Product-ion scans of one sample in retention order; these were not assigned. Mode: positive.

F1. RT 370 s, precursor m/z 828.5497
86.095[20];184.073[93];305.981[42];306.985[28];645.491[41];769.484[44];770.472[23];825.483[47];826.491[26];828.555[100]

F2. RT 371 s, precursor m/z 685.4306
83.086[29];162.905[28];184.075[100];306.945[37];338.171[33];628.915[28];671.174[28];682.694[30];683.351[48];683.419[33]

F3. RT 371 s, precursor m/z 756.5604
184.073[100];185.074[6];756.558[27]

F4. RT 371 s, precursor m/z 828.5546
184.074[87];305.975[15];623.500[17];645.483[46];647.485[16];649.519[21];769.470[32];773.532[17];826.478[19];828.557[100]

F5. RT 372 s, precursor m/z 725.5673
184.074[45];337.274[25];361.271[40];542.495[50];543.495[25];585.528[31];666.485[100];667.488[28];685.433[62];686.443[45]

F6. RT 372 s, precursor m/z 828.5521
184.073[30];305.985[17];623.500[11];645.482[23];646.485[16];649.521[13];769.479[28];773.508[12];825.488[17];828.556[100]

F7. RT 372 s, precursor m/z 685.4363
131.062[3];184.074[6];205.083[2];265.174[2];519.314[3];645.432[3];648.490[3];683.455[4];683.644[2];685.435[100]

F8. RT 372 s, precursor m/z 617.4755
337.165[11];337.234[24];339.252[18];343.225[12];475.996[6];477.997[7];540.009[11];615.465[17];615.582[94];617.475[100]

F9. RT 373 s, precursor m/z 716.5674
184.073[45];264.267[100];282.277[13];518.496[27];519.509[27];536.508[33];537.517[16];576.521[18];698.552[29];699.573[27]

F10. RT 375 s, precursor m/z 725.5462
184.073[21];337.277[11];361.275[12];542.494[15];585.525[12];666.478[23];667.481[10];685.437[100];686.433[40];725.552[47]

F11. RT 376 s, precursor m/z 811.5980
184.073[100];185.075[6];807.568[11];808.576[6];811.605[12]

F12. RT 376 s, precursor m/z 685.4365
184.074[1];496.255[1];505.976[1];554.343[1];608.381[1];665.458[1];685.436[100]

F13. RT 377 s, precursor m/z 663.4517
383.141[26];439.193[21];495.263[70];496.270[29];551.321[58];552.344[32];607.393[55];608.390[23];609.396[16];663.455[100]

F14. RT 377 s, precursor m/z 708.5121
184.074[100];185.076[19];186.075[7];495.266[7];607.387[10];663.457[14];664.453[7];704.580[7];705.581[25];708.513[8]

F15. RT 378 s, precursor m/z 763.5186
101.070[38];184.073[100];185.079[5];619.512[4];759.583[7];760.589[20];761.524[4];761.580[5]

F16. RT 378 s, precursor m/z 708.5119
184.073[100];185.077[27];186.080[12];495.262[11];551.321[12];607.394[9];663.455[17];664.456[15];705.587[17];708.513[12]

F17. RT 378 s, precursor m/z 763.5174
101.071[100];102.076[7];184.074[98];185.078[16];599.458[7];706.496[7];725.558[6];759.578[7];760.587[39];761.597[38]

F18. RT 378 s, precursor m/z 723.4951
337.276[8];542.493[8];551.326[6];585.525[6];663.461[7];664.458[6];666.484[9];685.438[100];686.440[30];687.447[6]

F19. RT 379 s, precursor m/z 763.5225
101.070[98];102.074[5];184.073[100];185.076[10];623.545[5];627.530[6];759.575[11];760.511[5];760.586[28];761.592[15]

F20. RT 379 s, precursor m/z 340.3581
86.059[6];97.099[11];107.084[4];184.073[4];196.983[4];227.048[4];264.264[9];297.329[5];338.341[14];340.359[100]

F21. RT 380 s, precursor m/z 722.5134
337.273[6];495.267[5];542.488[10];607.390[7];663.448[11];664.460[7];666.479[10];685.435[100];686.439[40];722.504[5]

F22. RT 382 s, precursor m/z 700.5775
184.073[100];264.266[9];337.273[7];520.510[5];682.563[5]

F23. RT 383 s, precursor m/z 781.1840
184.073[100];778.535[5];781.183[13]

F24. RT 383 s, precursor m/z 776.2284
184.074[100];223.063[12];281.050[11];299.062[13];355.070[38];371.104[31];429.095[16];446.122[13];772.575[13];774.592[11]

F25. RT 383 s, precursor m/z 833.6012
184.073[100];649.512[22];770.480[16];771.488[14];773.517[24];774.513[17];829.555[37];830.557[19];831.557[11];833.589[64]

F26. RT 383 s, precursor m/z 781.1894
184.073[100];185.077[7];778.531[6];781.189[18]

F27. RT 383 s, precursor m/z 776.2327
184.073[100];281.052[16];299.061[12];355.069[36];356.068[13];371.100[45];372.102[24];373.107[14];445.120[13];773.596[12]

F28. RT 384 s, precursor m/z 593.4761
181.996[11];297.244[12];309.327[15];310.314[26];317.207[14];339.253[32];364.178[12];497.287[15];591.451[12];593.480[100]

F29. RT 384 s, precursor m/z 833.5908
146.980[14];184.073[100];646.495[13];649.516[15];770.485[17];773.504[16];829.558[29];830.565[13];831.567[13];833.583[49]

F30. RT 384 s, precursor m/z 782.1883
184.073[100];185.076[7];778.540[6];779.539[4];780.550[6];782.189[10]

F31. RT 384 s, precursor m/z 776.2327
149.046[9];184.073[100];223.062[10];281.050[12];355.069[30];371.100[32];429.087[12];445.128[10];505.099[9];772.585[19]

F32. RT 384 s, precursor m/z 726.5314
184.074[16];337.274[19];390.278[9];542.494[8];585.525[8];666.483[14];685.434[100];686.440[54];687.440[12];723.550[6]

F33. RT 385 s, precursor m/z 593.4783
149.096[14];281.252[16];309.326[17];310.309[71];311.326[17];312.321[23];328.341[16];339.251[16];420.236[14];593.475[100]

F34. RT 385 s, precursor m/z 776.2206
184.072[100];299.062[8];355.070[12];371.100[9];372.102[7];387.289[9];445.126[10];772.584[8];773.575[11];774.560[6]

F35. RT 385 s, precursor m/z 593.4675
163.149[11];279.226[10];309.323[16];310.312[44];317.209[11];327.339[27];339.266[10];343.229[15];591.427[10];593.475[100]

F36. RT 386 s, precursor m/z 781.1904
184.073[100];185.074[6];781.199[5]

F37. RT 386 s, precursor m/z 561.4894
321.289[10];333.721[8];399.248[7];421.385[7];514.363[8];530.486[8];543.479[7];544.490[9];559.518[100];561.491[70]

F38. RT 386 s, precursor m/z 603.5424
177.998[9];321.228[12];371.167[8];416.989[7];511.335[8];557.501[10];601.422[9];601.481[28];601.524[100];603.542[73]

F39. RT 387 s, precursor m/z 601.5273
139.145[12];183.849[7];184.888[7];321.241[19];459.351[8];557.508[13];598.460[9];598.494[9];599.474[11];601.525[100]

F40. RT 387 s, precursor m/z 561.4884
254.249[7];277.289[5];307.189[5];309.011[6];310.312[15];391.341[8];433.298[6];559.405[7];559.513[100];561.487[30]

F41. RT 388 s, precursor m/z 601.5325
149.096[7];194.992[7];321.236[11];459.399[7];470.318[7];474.371[7];557.498[8];598.450[7];599.470[12];601.530[100]

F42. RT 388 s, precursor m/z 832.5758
184.072[91];645.484[33];649.519[24];769.473[17];770.483[27];773.505[20];828.553[68];829.550[68];830.555[31];832.585[100]

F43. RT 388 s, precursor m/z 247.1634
117.966[4];124.086[100];125.089[13];148.087[7];149.088[4];165.116[11];189.118[7];206.148[7];247.166[15]

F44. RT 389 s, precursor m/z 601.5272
88.050[6];107.966[8];158.991[6];179.097[6];321.240[7];324.207[6];459.349[22];570.379[7];599.466[7];601.527[100]

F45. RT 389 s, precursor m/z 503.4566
240.089[9];287.797[7];325.804[7];333.785[9];449.353[7];466.099[10];484.008[8];501.376[7];501.434[8];503.460[100]

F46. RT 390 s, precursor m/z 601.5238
303.232[22];321.231[14];382.175[9];459.344[18];516.798[10];598.489[10];599.293[10];599.465[29];599.557[9];601.527[100]

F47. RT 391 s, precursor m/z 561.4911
133.028[6];178.163[6];251.258[6];439.036[6];477.805[8];543.475[9];544.490[7];559.390[8];559.526[100];561.489[34]

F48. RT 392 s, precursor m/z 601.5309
285.182[8];297.178[9];304.972[8];307.310[9];321.245[11];462.220[8];557.514[9];599.454[17];599.494[12];601.526[100]

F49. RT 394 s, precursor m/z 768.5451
125.001[7];184.073[100];341.308[6];361.275[7];603.498[7];625.511[7];627.536[81];628.537[31];629.543[7];727.491[6]

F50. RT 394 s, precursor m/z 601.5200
117.967[6];225.081[7];304.254[7];322.237[6];473.354[8];486.368[7];563.474[6];581.496[5];599.473[17];601.528[100]

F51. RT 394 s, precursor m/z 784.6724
184.073[100];185.076[7];264.270[4];782.573[51]

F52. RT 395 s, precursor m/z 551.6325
142.943[7];173.136[7];177.132[6];197.130[7];217.158[6];218.934[6];298.350[6];384.971[6];549.420[6];551.631[100]

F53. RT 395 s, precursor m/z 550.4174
119.085[24];121.097[25];133.100[17];151.147[15];163.123[21];265.196[16];285.219[26];297.237[15];458.354[18];550.419[100]

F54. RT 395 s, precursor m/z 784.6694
184.073[100];185.078[6];782.570[38]

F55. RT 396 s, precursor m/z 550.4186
119.086[24];129.068[24];145.101[41];159.112[29];196.121[26];199.147[24];458.360[38];459.350[35];548.476[22];550.418[100]

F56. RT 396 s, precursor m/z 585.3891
81.069[64];93.064[71];121.101[80];183.113[66];190.901[100];277.130[89];384.961[75];416.109[82];519.259[91];541.214[66]

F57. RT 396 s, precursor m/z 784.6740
184.073[100];185.077[5];782.568[35]

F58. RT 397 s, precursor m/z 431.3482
163.110[20];165.090[64];166.094[14];177.090[8];191.105[8];205.122[11];219.137[12];233.153[4];401.342[5];429.373[100]

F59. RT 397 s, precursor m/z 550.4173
144.094[31];157.102[32];159.115[30];173.130[56];209.129[39];265.201[40];298.343[48];458.361[61];460.364[40];550.419[100]

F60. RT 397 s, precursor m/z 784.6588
184.073[100];185.077[6];766.651[4];782.567[31]

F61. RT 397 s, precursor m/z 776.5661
146.978[9];184.072[100];385.275[28];595.471[11];605.463[7];635.542[7];719.463[11];772.593[11];773.568[9];774.554[7]

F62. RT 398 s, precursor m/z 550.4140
145.104[24];157.106[22];168.090[23];173.135[28];201.162[29];219.171[21];289.191[21];313.322[21];458.350[22];550.408[100]

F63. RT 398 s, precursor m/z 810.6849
184.073[100];185.076[6];806.571[14];807.574[20];808.574[9]

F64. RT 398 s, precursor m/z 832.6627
184.072[100];645.480[30];646.482[31];649.512[33];769.482[57];770.486[39];773.505[51];828.551[83];829.557[66];830.561[45]

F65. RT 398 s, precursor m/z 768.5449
184.072[100];341.307[24];342.309[11];624.509[7];625.507[7];627.543[58];628.536[44];629.552[16];764.568[7];766.573[11]

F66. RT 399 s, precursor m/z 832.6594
146.980[31];184.072[84];645.489[54];646.489[39];649.520[25];769.486[32];773.504[27];828.557[76];829.558[100];830.555[62]

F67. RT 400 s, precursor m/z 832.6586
146.982[23];184.073[79];645.490[23];646.485[19];649.514[26];773.514[20];828.554[100];829.554[83];830.568[35];832.653[40]

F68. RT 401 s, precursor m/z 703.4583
184.074[100];185.077[5];337.276[5];703.458[6]

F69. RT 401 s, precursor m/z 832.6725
184.072[100];623.519[15];645.478[34];649.512[34];769.480[25];770.480[42];774.509[18];828.555[49];829.558[63];832.661[47]

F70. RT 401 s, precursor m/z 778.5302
146.982[5];184.073[100];385.275[15];386.272[6];595.480[7];776.544[6]

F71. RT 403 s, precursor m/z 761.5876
101.070[15];164.008[6];184.073[100];434.760[5];623.501[5];717.497[5];757.559[4];758.573[32];759.567[14];761.598[8]

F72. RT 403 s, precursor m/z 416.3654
80.927[11];80.948[20];95.082[8];105.849[7];151.075[39];152.079[9];191.103[11];196.974[6];247.166[6];416.365[100]

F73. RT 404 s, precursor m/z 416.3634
80.947[9];119.087[4];150.066[4];151.075[26];152.083[6];191.030[4];191.104[14];250.862[4];404.765[4];416.365[100]

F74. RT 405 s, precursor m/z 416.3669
82.948[10];150.067[20];151.075[49];163.082[15];186.878[6];190.896[23];191.113[14];251.131[8];400.394[6];416.366[100]

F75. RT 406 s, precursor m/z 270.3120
82.943[7];187.076[5];254.251[9];270.316[100]

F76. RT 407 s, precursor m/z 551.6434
165.109[26];217.167[38];272.929[31];282.112[26];282.283[37];296.290[25];298.347[100];337.208[40];353.938[29];548.522[31]

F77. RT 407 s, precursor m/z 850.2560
223.064[31];297.079[18];299.059[22];355.072[87];357.072[20];371.101[100];372.108[25];373.100[33];429.096[37];445.118[45]

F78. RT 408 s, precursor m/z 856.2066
355.064[23];357.072[35];358.065[14];371.105[18];373.099[28];374.105[20];445.124[15];447.113[14];854.574[17];856.211[100]

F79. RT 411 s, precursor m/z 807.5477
184.073[100];804.551[11];805.559[4]

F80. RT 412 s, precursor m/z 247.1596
80.946[8];123.863[5];124.085[100];125.091[9];129.937[5];189.114[5];206.144[19];222.874[6]

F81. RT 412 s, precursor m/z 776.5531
184.074[100];385.274[60];386.269[21];392.288[37];607.452[10];608.465[13];637.560[11];721.473[10];774.542[17];776.557[21]

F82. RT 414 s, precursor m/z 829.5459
184.074[76];305.983[27];645.489[49];646.483[40];647.499[32];649.505[40];650.511[32];769.484[100];770.512[27];773.507[88]

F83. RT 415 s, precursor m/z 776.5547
109.099[8];184.070[74];385.269[100];386.278[20];605.434[9];665.565[11];720.457[15];774.540[11];774.572[14];776.552[17]

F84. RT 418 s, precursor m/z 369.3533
119.090[68];147.116[73];151.146[82];189.169[73];233.222[66];243.213[71];259.247[100];287.270[69];311.197[73];367.226[82]

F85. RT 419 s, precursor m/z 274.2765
199.145[9];217.128[8];255.250[8];256.261[6];274.275[100]

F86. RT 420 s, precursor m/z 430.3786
163.111[10];164.081[9];165.090[61];166.096[6];175.109[5];177.089[6];191.106[5];205.121[8];219.139[7];430.379[100]

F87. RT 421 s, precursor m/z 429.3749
149.094[4];163.110[7];165.091[54];166.093[11];177.089[6];205.121[5];289.208[5];386.987[4];427.341[5];429.373[100]

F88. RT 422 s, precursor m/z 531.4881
80.947[9];158.964[16];162.912[8];190.897[10];193.087[9];359.273[9];430.377[17];505.331[9];529.187[11];531.488[100]

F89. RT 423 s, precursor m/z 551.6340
98.920[7];145.101[8];241.193[11];242.845[7];298.351[11];458.131[8];460.378[7];469.031[7];472.969[8];551.633[100]

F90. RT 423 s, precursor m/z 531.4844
175.021[5];190.970[5];191.902[5];201.046[5];226.963[7];245.955[6];321.140[7];329.773[5];415.802[6];531.488[100]

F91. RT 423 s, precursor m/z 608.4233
148.992[8];273.887[7];327.330[8];431.753[8];504.348[7];541.461[10];561.345[7];573.294[7];605.442[16];608.418[100]

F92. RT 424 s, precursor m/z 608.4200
210.977[13];216.920[18];273.031[14];355.156[13];438.198[13];570.942[13];571.433[13];605.422[17];605.467[19];608.421[100]

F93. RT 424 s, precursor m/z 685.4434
167.068[8];227.021[8];243.937[8];342.014[8];360.036[10];382.735[8];437.317[12];446.987[8];641.530[8];685.434[100]

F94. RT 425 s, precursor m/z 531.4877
155.966[4];188.906[4];190.897[5];196.866[9];208.887[4];226.955[5];247.781[5];396.897[5];529.343[6];531.488[100]

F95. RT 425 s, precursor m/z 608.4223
213.039[10];213.064[10];262.257[11];321.321[14];392.810[15];428.320[11];486.183[10];494.290[10];605.366[12];608.426[100]

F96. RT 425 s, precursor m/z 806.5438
184.072[100];185.075[7];745.479[6];804.552[20]

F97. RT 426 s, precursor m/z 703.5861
80.947[5];184.074[100];185.076[12];196.859[4];701.542[8];703.576[37]

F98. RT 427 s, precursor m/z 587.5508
82.945[7];190.902[14];251.951[7];254.828[8];279.140[7];350.867[6];542.531[7];560.395[8];585.461[7];587.557[100]

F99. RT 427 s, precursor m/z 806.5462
124.998[4];184.072[100];185.079[6];621.489[6];745.468[7];804.558[20]

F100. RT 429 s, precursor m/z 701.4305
82.945[5];156.026[5];170.025[5];176.155[5];184.073[100];185.072[9];337.278[9];645.373[9];646.362[8];699.402[6]

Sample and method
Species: Homo sapiens
Mass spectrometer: maXis
Study: DrugMetabolism
